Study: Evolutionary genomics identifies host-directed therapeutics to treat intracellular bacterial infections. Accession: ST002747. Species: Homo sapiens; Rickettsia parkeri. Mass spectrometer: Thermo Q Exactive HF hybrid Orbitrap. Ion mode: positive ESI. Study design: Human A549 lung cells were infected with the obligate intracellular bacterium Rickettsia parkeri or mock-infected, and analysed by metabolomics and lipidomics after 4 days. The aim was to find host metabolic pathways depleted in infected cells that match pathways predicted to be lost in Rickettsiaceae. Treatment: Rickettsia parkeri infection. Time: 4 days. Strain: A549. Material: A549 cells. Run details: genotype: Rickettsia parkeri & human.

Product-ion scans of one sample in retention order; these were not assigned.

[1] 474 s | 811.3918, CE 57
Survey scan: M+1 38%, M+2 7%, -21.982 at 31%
268.0887 2
347.0989 2
353.2175 7
364.1224 3
365.1066 5
382.1332 5
404.2273 2
424.2532 6
521.2698 4
811.3917 100

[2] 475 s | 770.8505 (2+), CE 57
158.9641 92
226.9515 96
294.9388 9
362.9264 97
430.9139 100
498.9030 18
566.8834 10
634.8754 5
702.8617 4

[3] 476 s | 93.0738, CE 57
64.1949 95
67.4905 80
82.7647 100

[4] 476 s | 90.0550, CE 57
72.0810 100

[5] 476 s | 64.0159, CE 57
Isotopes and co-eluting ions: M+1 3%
51.4966 90
58.5904 100

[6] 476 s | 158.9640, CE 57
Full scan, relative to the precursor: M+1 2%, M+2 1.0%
54.0421 3
90.9767 100
96.0522 6
106.0480 4
142.0032 4

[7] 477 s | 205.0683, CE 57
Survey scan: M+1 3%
51.0718 3
52.3069 3
59.7715 3
94.4159 4
111.4826 3
134.7565 3
149.0239 12
205.0681 100

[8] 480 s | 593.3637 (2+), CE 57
84.0808 59
86.0596 4
86.0963 19
114.0551 9
129.1025 23
175.1082 5
242.1508 4
555.8478 5
593.3631 100
1173.2449 4

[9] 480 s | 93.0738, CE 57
54.1665 76
54.4958 100
66.5501 82
86.0081 93

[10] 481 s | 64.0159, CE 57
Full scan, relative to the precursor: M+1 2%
50.5421 85
50.8010 90
50.8699 96
51.1325 83
51.5546 84
51.8106 94
52.1679 85
60.1578 100
60.5248 94
61.5589 85

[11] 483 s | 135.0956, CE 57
73.0647 16
83.9846 9
93.0740 100
117.0855 10
135.0959 63

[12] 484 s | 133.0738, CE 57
88.0587 4
90.0549 56
91.0582 100
115.0697 4

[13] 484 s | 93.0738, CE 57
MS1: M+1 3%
66.5291 5
68.6691 5
69.7103 6
73.6718 4
84.6571 5
84.7552 5
93.0738 100

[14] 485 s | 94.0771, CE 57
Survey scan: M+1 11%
50.8521 19
57.0989 16
59.9586 21
60.3127 17
77.6756 19
89.8158 16
94.0770 100

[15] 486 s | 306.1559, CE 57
67.8984 5
70.9320 5
93.0738 100
236.1663 5

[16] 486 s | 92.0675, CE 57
58.7204 95
67.2198 100
70.6735 95
85.7273 99

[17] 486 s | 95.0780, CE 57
53.0387 38
95.0785 100

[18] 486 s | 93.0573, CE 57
54.5544 100
72.9317 96
80.1419 86

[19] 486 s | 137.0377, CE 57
125.9255 15
137.0371 100

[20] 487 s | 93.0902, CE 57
50.8580 76
61.6258 77
70.0271 100
70.2144 76
89.1994 70

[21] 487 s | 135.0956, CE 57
73.0650 18
83.9800 13
93.0738 100
117.0859 15
135.0952 69

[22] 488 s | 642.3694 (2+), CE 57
96.0806 17
129.1021 20
141.1024 37
155.1176 30
183.1130 28
200.1396 100
228.1337 68
341.2177 45
472.2666 30
943.5164 92

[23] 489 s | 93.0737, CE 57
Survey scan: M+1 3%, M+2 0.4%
85.4600 27
93.0737 100

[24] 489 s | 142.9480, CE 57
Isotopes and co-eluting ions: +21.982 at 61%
61.2180 51
68.7511 54
76.1993 55
79.5481 50
105.1555 51
124.9377 100

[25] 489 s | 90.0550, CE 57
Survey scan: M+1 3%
63.5297 16
90.0551 100

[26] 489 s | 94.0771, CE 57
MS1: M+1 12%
52.6059 52
58.6751 62
66.8998 59
94.0768 100

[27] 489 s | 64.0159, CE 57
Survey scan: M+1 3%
59.1946 100

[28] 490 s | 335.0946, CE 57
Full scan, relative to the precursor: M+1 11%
62.8965 2
70.0651 5
84.0804 2
120.1185 2
134.0548 2
203.0536 2
254.9398 2
335.0944 100

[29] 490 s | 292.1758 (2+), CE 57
70.0652 100
72.0808 6
84.0808 19
144.1018 7
161.1285 6
169.1331 4
199.1076 9
227.1023 7
292.1759 23
357.2497 8

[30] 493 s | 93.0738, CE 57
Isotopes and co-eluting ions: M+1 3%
55.5615 9
65.7311 10
80.1160 10
93.0739 100

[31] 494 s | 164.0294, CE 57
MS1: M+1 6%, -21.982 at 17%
62.9819 100
120.0032 93
164.0294 67

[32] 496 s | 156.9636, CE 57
70.0651 15
124.9374 100
132.0351 13
156.9637 16

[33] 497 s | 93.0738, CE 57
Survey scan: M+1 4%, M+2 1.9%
54.7973 22
70.8742 22
71.6175 25
89.5742 25
93.0736 100

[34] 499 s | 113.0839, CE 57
68.0495 4
69.0529 9
84.0637 7
95.0604 8
96.0636 100

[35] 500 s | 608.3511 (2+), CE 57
84.0444 42
101.0708 11
114.0550 5
115.0865 2
120.0809 6
129.0657 5
203.1498 2
240.0982 3
608.3509 100
758.8885 2

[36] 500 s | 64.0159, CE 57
55.7421 100
56.7567 94

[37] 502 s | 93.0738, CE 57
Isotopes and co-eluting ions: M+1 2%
50.5663 33
51.3686 24
54.2509 38
56.5868 27
61.9715 33
75.7983 29
93.0737 100

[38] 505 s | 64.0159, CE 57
50.2070 81
50.4582 93
50.8576 86
52.3282 88
53.4026 81
53.7522 92
55.4170 84
55.4648 100
56.6382 82
58.0031 80

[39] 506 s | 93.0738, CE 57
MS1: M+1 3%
51.9254 30
83.5390 36
93.0739 100

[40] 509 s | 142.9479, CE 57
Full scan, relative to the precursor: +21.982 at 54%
56.2282 85
60.3174 87
60.5219 78
70.1911 76
78.2128 80
121.2752 100
124.2354 89

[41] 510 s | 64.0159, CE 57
51.4813 88
51.5888 73
51.5913 100
53.6694 75
54.6725 86
58.7031 80
58.9656 86
59.2851 82
61.1578 85
61.6495 83

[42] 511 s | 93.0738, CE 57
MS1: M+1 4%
50.6030 46
93.0734 100

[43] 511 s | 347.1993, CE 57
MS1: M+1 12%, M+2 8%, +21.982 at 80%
60.0747 19
61.0809 12
75.0300 25
76.0361 18
81.0638 6
100.0006 5
107.0861 12
157.0761 9
174.1035 100
195.7938 7

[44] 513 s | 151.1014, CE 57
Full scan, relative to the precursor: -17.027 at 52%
59.0685 10
60.0748 10
86.0569 14
87.0632 74
88.0695 100
105.0960 8
106.0801 5
133.0685 9
134.0749 99
151.1014 10

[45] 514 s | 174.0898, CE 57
59.0685 11
60.0747 73
61.0810 45
75.0299 100
76.0362 73
79.0915 9
81.0640 26
106.0800 11
107.0863 35
157.0768 31

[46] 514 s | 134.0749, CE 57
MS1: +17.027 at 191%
60.0747 10
87.0632 17
88.0695 100
89.0535 5
134.0749 27

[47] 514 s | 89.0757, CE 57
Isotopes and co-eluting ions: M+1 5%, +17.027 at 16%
61.0810 52
72.0444 5
89.0758 100

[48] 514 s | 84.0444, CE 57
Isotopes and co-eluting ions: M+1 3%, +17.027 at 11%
56.0497 57
84.0444 100

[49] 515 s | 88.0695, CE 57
60.0748 54
70.0653 6
88.0697 100

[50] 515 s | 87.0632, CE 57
50.9034 2
53.0020 3
59.0685 57
87.0633 100

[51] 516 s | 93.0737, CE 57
56.4099 37
74.7542 49
93.0736 100

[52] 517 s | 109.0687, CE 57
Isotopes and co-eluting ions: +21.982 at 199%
63.0634 100
91.0581 12
104.0251 3
109.0681 6

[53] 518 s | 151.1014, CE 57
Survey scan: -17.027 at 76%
59.0685 10
60.0747 11
86.0569 15
87.0632 72
88.0695 100
105.0961 8
106.0800 4
133.0686 10
134.0749 98
151.1014 11

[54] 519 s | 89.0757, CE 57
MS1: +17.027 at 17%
51.8738 2
61.0810 48
72.0443 6
89.0758 100

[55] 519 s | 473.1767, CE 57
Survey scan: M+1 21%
60.0748 5
84.0809 5
87.0632 8
88.0695 30
89.0757 27
129.1021 7
130.1053 6
134.0753 7
135.0813 50
152.1078 100

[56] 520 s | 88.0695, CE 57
60.0748 54
70.0288 12
70.0652 19
88.0695 100

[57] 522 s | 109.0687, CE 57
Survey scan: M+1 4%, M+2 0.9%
63.0633 100
91.0581 14
109.0688 4

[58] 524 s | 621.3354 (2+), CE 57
98.0598 9
104.0523 3
112.0866 4
120.0804 5
126.0546 4
167.1175 3
192.1136 3
217.1340 4
621.3345 100
765.9133 2

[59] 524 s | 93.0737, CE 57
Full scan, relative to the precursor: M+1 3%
54.1438 82
70.4996 88
93.0742 100

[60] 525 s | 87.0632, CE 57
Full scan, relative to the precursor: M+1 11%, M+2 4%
59.0685 51
70.0287 7
87.0633 100
